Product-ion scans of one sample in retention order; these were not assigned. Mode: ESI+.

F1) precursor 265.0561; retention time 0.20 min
Product m/z	intensity
61.040	88
84.960	150
98.986	59
101.986	53
116.997	83
130.050	118
135.008	73
144.992	360
163.003	999
177.967	54
181.013	120
205.025	137

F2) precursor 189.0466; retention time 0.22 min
Product m/z	intensity
118.046	61
119.030	337
129.014	51
137.041	206
147.025	999
148.026	69
161.052	216
165.036	291
179.062	115

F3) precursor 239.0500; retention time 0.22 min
Product m/z	intensity
118.046	66
136.996	159
143.041	79
155.007	185
161.052	999
162.053	62
179.018	386
179.062	547
197.028	484

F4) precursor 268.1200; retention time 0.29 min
Product m/z	intensity
60.978	56
61.040	377
80.948	830
83.022	104
98.975	392
116.986	160
134.997	89
161.012	119
164.107	121
166.995	265
179.023	659
192.101	74
197.033	147
207.018	999
208.096	112
225.028	274
268.117	657

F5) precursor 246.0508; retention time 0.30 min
Product m/z	intensity
61.040	46
84.960	201
98.987	75
101.986	60
102.970	63
116.997	98
135.008	91
144.992	310
163.003	999
181.013	136
205.024	76

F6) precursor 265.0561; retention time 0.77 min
Product m/z	intensity
61.040	58
84.960	171
98.986	55
102.970	43
116.997	61
130.050	95
135.007	64
144.992	308
163.003	999
181.013	140
205.024	140

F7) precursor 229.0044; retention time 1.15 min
Product m/z	intensity
147.116	113
151.038	84
157.992	58
158.988	999
168.972	90
182.999	88
186.982	162
201.010	638

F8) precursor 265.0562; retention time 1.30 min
Product m/z	intensity
61.040	56
84.960	140
98.986	46
102.970	41
116.997	68
130.050	66
135.008	60
144.992	310
163.003	999
181.013	152
205.024	145

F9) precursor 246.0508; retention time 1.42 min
Product m/z	intensity
61.040	105
84.960	202
91.054	50
98.987	58
101.986	68
102.970	83
116.997	94
135.008	87
144.992	323
163.002	999
181.013	120
185.949	62
203.915	69
205.025	96

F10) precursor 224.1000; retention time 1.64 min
Product m/z	intensity
61.040	414
84.960	272
98.987	79
111.044	149
114.066	438
116.997	145
135.008	142
144.992	260
155.975	278
156.983	83
163.003	999
165.090	130
177.956	217
178.098	554
181.013	74
193.085	135
200.973	233
201.007	213

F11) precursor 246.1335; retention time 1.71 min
Product m/z	intensity
61.040	121
84.960	242
91.054	69
98.986	82
102.971	44
116.997	111
129.066	49
135.007	89
144.992	251
163.002	999
181.013	118
185.949	55
203.915	54
205.025	62
228.124	46
246.133	52

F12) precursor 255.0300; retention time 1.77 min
Product m/z	intensity
81.033	41
83.022	130
98.986	296
116.997	330
134.963	127
135.008	274
152.974	627
159.019	458
170.984	432
177.029	999
194.995	453
195.039	101
213.006	181

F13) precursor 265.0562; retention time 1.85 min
Product m/z	intensity
61.040	91
84.960	150
98.986	60
101.986	43
102.970	45
116.997	61
130.050	84
135.008	70
144.992	317
163.003	999
181.013	140
205.024	167

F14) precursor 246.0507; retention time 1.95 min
Product m/z	intensity
61.040	77
84.960	235
98.987	70
101.986	58
102.970	63
116.997	79
135.008	105
144.992	300
163.002	999
181.013	123
185.949	43
205.025	63

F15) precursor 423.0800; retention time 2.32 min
Product m/z	intensity
208.039	204
226.049	159
335.047	157
353.059	607
363.043	950
364.046	68
371.069	999
372.074	61
376.687	52
381.057	305

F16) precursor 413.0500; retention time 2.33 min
Product m/z	intensity
104.984	72
119.884	75
136.048	301
242.061	89
301.071	159
335.047	158
353.019	122
353.059	606
362.686	79
366.284	81
371.025	377
371.070	999
389.036	150
404.703	89

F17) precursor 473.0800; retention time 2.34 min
Product m/z	intensity
301.071	61
335.048	167
353.014	275
353.060	534
371.025	999
371.070	490
389.036	503

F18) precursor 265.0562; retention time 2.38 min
Product m/z	intensity
61.040	49
84.960	134
98.986	50
116.997	51
130.050	140
135.008	60
144.992	304
163.003	999
177.967	47
181.013	121
205.024	118

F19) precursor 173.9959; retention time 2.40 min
Product m/z	intensity
74.931	58
89.964	57
98.986	97
106.992	47
116.997	167
125.002	109
128.951	73
130.065	999
135.008	220
146.961	74
151.938	47
152.974	52
153.018	44
170.984	52

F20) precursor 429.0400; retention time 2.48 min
Product m/z	intensity
57.979	48
102.853	44
216.071	54
227.183	50
258.781	51
345.000	999
363.010	275
387.022	212

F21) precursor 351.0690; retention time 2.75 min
Product m/z	intensity
79.976	58
131.026	54
161.148	62
173.094	403
205.085	335
351.069	999

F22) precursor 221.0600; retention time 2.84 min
Product m/z	intensity
84.081	102
89.963	154
105.033	132
116.974	72
131.985	78
132.969	237
149.996	220
150.980	124
160.964	64
174.991	54
175.975	53
178.975	80
181.072	64
185.082	172
186.090	463
193.002	118
194.092	139
221.059	999

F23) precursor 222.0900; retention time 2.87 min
Product m/z	intensity
61.040	126
84.960	235
98.986	132
105.033	294
116.997	248
131.985	50
132.969	221
135.008	221
144.992	254
149.996	199
150.980	53
163.003	814
166.097	65
181.014	136
181.072	745
186.090	130
194.092	999
222.087	604

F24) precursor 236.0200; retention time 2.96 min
Product m/z	intensity
83.022	189
98.987	402
111.044	46
116.997	524
134.963	158
135.008	530
152.974	874
159.019	460
170.984	571
177.030	999
194.995	162
195.040	138
213.006	106

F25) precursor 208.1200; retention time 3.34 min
Product m/z	intensity
58.066	80
84.960	999
102.970	211
120.981	104
125.986	133
143.997	426
149.060	86
166.996	57
167.057	111
190.108	240

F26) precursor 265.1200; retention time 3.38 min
Product m/z	intensity
61.040	69
84.960	205
116.997	86
130.050	189
135.008	69
144.992	377
163.003	999
181.013	180
205.024	112

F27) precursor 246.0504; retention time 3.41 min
Product m/z	intensity
84.960	230
98.986	77
101.986	47
102.970	59
116.997	100
135.008	86
144.992	301
163.003	999
181.013	136
205.024	61

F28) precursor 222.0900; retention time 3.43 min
Product m/z	intensity
61.040	113
84.960	120
89.964	47
98.987	183
105.033	327
106.037	62
116.997	226
132.969	70
135.007	261
144.992	134
149.996	66
153.018	47
163.003	507
181.014	65
181.072	861
194.092	999
204.102	49
222.089	500

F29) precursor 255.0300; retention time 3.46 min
Product m/z	intensity
81.034	65
83.022	144
98.986	262
116.997	296
134.963	96
135.007	246
152.974	645
159.019	473
170.984	391
177.029	999
188.070	66
194.996	415
195.040	74
213.006	205

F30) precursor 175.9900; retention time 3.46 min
Product m/z	intensity
74.931	92
98.987	96
116.997	230
125.002	73
128.951	49
130.065	999
135.008	356
151.938	48
152.974	90
153.018	51
170.984	99

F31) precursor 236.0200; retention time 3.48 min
Product m/z	intensity
74.931	107
83.022	217
98.986	483
116.997	500
134.963	112
135.008	527
152.974	817
153.018	43
159.019	379
170.944	45
170.984	456
177.029	999
194.995	175
195.040	107
213.007	85

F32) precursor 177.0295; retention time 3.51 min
Product m/z	intensity
56.965	41
74.931	92
90.948	131
98.986	139
114.037	46
114.091	47
116.997	273
128.950	149
130.065	999
131.069	163
135.008	518
146.961	123
152.974	95
153.018	43
167.025	89
170.985	42

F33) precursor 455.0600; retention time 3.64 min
Product m/z	intensity
367.038	567
385.049	999
386.051	53
395.032	150
413.045	44

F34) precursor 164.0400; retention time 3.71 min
Product m/z	intensity
56.965	61
61.040	40
69.034	46
84.960	281
100.024	54
100.076	113
102.970	73
105.033	55
116.966	51
116.997	62
122.060	45
135.008	116
136.075	49
139.029	80
139.982	98
140.030	47
141.025	999
164.041	391

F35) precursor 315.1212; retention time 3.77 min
Product m/z	intensity
105.033	198
149.060	999
230.881	61
232.928	166
248.893	46
250.938	131

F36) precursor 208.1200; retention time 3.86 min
Product m/z	intensity
58.066	45
84.960	999
102.970	228
120.981	103
125.986	129
143.997	382
149.060	62
162.007	52
167.056	86
190.107	163

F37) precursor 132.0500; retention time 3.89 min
Product m/z	intensity
56.965	219
61.040	205
68.008	241
77.013	999
86.018	358
86.096	185
88.023	84
97.028	45
100.029	76

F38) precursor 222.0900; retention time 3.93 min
Product m/z	intensity
61.040	65
84.960	113
98.987	159
105.033	415
116.997	235
132.969	49
135.008	380
144.992	123
149.996	48
158.024	48
163.003	396
163.075	57
166.097	52
181.072	999
194.092	914
204.101	49
222.087	492

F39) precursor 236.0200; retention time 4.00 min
Product m/z	intensity
74.931	79
83.022	232
98.987	390
116.997	441
134.963	102
135.008	498
152.974	852
159.019	432
170.984	656
177.029	999
194.996	144
195.041	100
213.006	79

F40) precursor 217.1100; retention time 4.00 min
Product m/z	intensity
74.931	143
81.033	49
98.987	296
116.997	492
134.963	72
135.008	591
152.974	999
153.018	49
160.076	49
170.984	721
172.076	51
174.103	51
175.972	46
176.070	198
176.152	44
190.085	44
200.070	53
200.128	50

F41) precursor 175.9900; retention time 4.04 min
Product m/z	intensity
74.931	85
98.987	100
116.997	147
125.002	52
130.065	999
135.007	269
152.974	69
153.018	43
170.985	73

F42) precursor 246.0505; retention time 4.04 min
Product m/z	intensity
84.960	206
98.986	66
101.986	50
102.970	60
116.997	104
135.007	96
144.992	303
163.003	999
181.013	137
186.018	41
205.024	61

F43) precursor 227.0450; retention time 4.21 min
Product m/z	intensity
84.960	406
86.096	47
98.986	109
100.112	50
101.986	82
102.970	107
114.066	96
116.997	162
119.997	48
120.981	60
135.007	144
144.992	287
162.007	52
163.002	999
181.013	125

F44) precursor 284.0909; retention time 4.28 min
Product m/z	intensity
56.904	55
61.040	543
85.984	70
89.060	154
284.092	999

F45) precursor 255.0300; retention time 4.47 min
Product m/z	intensity
81.033	89
83.022	171
98.987	298
116.997	270
127.039	42
134.963	92
135.007	234
152.974	626
159.019	415
170.984	418
177.029	999
188.070	82
194.995	383
195.040	121
213.006	214

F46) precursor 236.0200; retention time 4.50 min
Product m/z	intensity
74.931	71
83.022	200
98.986	434
116.997	568
134.963	145
135.008	511
152.974	904
159.019	481
170.944	64
170.984	549
177.029	999
194.995	220
195.040	107
213.007	77

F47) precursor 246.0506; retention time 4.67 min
Product m/z	intensity
84.960	272
98.986	89
101.986	45
102.970	63
116.997	97
135.008	96
144.992	315
163.003	999
181.013	136
186.019	42
205.024	47

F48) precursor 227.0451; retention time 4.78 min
Product m/z	intensity
84.960	399
86.097	41
98.986	99
100.112	40
101.986	65
102.970	98
114.066	69
116.997	137
119.997	44
120.981	49
135.008	147
144.992	280
162.007	49
163.003	999
181.013	126

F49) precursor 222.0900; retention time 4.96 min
Product m/z	intensity
98.986	116
105.033	406
106.037	41
116.997	168
135.007	336
158.024	74
163.002	131
181.072	999
194.092	513
222.089	352

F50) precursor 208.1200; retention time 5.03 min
Product m/z	intensity
84.960	999
102.970	257
120.981	116
125.986	165
143.997	433
149.060	54
162.007	47
167.057	112
190.107	116

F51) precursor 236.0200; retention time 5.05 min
Product m/z	intensity
61.040	69
74.931	91
83.022	214
98.986	351
116.997	512
134.963	133
135.008	480
152.974	846
153.019	76
159.019	410
170.944	82
170.984	601
177.029	999
194.995	219
195.040	99
213.006	88
218.083	61

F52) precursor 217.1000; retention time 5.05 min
Product m/z	intensity
74.931	102
98.986	366
112.076	48
116.997	498
134.886	43
134.963	110
135.007	563
152.974	999
153.937	51
170.984	845
172.076	40
176.070	160
176.972	59

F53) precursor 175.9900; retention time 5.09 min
Product m/z	intensity
74.931	96
98.987	90
116.997	140
130.065	999
135.008	247
151.939	49
152.974	77
170.985	54

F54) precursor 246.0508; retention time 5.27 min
Product m/z	intensity
84.960	265
98.987	76
102.970	55
116.997	106
135.008	112
144.992	313
163.003	999
181.013	130
186.019	51
205.025	59

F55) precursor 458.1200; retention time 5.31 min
Product m/z	intensity
144.102	46
268.097	52
316.085	272
334.095	97
370.060	47
398.091	999
399.094	105
416.101	328

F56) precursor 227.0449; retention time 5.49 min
Product m/z	intensity
84.960	415
86.096	45
98.987	114
101.986	66
102.970	117
114.066	56
116.997	122
119.996	43
120.981	54
135.008	185
144.992	288
162.007	46
163.003	999
181.013	138

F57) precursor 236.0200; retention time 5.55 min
Product m/z	intensity
74.931	65
83.022	179
98.986	350
116.997	455
134.963	100
135.008	398
152.933	78
152.974	776
159.019	468
170.944	209
170.984	536
177.029	999
194.995	137
195.040	94
200.046	65
213.006	99

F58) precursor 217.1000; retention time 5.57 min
Product m/z	intensity
74.931	139
98.987	236
116.997	353
134.887	44
134.964	108
135.008	515
151.938	40
152.974	999
153.018	45
153.937	156
170.984	778
176.071	152
176.973	41
200.127	57

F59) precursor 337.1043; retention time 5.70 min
Product m/z	intensity
91.929	14
131.086	10
221.901	10
230.879	15
232.053	11
337.102	999

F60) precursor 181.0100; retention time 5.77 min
Product m/z	intensity
56.965	40
95.049	44
105.033	999
106.037	135
135.008	58
135.055	55

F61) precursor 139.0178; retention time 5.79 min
Product m/z	intensity
56.965	999
61.040	128
72.937	68
96.008	44
97.991	63
108.015	44
113.964	340
116.002	43
116.972	122
121.040	172
122.060	60
131.974	235
132.969	62
135.007	56

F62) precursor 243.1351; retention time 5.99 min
Product m/z	intensity
83.022	65
116.975	265
132.969	775
134.985	112
150.980	321
160.965	762
173.973	62
178.975	999
191.983	86
201.991	74
243.138	155

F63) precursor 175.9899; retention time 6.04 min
Product m/z	intensity
74.931	81
84.960	51
98.987	82
116.997	109
130.065	999
133.928	64
135.008	235
151.938	190
152.974	64
153.937	65
170.984	75

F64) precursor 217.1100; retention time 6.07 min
Product m/z	intensity
74.931	258
98.987	395
116.997	460
132.958	47
134.963	54
135.008	517
135.927	161
151.939	186
152.974	999
153.018	49
153.937	432
170.908	42
170.984	910
174.102	43
176.070	130
176.972	63
190.085	40
194.995	133

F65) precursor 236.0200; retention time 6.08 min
Product m/z	intensity
83.022	179
98.986	395
116.997	483
134.963	174
135.008	493
152.933	142
152.974	859
153.019	41
159.019	436
170.944	380
170.984	631
172.943	101
172.977	93
177.030	999
194.995	178
195.040	141
200.045	45
213.006	81

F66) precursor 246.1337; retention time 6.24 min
Product m/z	intensity
84.960	253
91.054	44
98.987	105
101.986	73
102.970	59
116.997	113
124.087	50
135.008	110
144.992	306
163.003	999
181.013	94
186.018	62
205.024	50
246.133	47

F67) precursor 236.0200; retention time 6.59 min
Product m/z	intensity
74.931	96
83.022	297
98.986	441
116.997	497
134.963	94
135.008	522
152.934	158
152.974	916
159.019	439
170.945	394
170.984	680
172.943	212
172.977	121
177.029	999
177.054	44
194.995	201
195.040	53
213.006	91

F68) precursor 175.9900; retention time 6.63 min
Product m/z	intensity
74.931	93
98.986	71
116.997	129
130.065	999
133.929	74
135.008	224
135.926	52
151.940	298
152.974	73
153.937	182
169.951	54

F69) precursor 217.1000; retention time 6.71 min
Product m/z	intensity
74.931	182
98.987	234
112.076	49
116.997	439
133.929	56
134.886	69
134.963	152
135.008	481
135.926	312
151.940	278
152.974	999
153.018	62
153.937	961
170.984	851
171.947	161
176.071	189
176.953	66
176.972	51

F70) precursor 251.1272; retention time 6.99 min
Product m/z	intensity
78.997	46
80.948	301
82.945	51
107.911	54
167.949	111
168.946	80
174.027	51
210.152	46
211.108	999
233.118	72

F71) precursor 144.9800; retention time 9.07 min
Product m/z	intensity
62.929	185
103.956	109
121.966	999
144.982	60

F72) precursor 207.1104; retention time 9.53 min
Product m/z	intensity
66.063	47
66.984	49
80.948	221
83.060	83
115.964	465
124.087	135
133.975	88
148.086	193
149.071	119
165.114	619
166.098	242
184.002	92
184.938	62
190.097	94
207.109	999

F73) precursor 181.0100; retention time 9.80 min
Product m/z	intensity
98.961	42
105.033	999
106.037	117
116.972	537
135.055	84
139.074	51
139.988	259

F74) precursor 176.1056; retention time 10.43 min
Product m/z	intensity
82.053	337
85.068	47
94.053	109
95.060	278
134.071	447
135.079	999
136.048	811
161.081	93
176.106	696

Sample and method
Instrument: Q Exactive
Preparation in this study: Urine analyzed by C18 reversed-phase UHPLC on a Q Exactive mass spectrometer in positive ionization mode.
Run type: standard
Material: standard mix
Method: C18 RP-UHPLC positive mode, Q Exactive
Study: SEED Grants - - Urine
Accession: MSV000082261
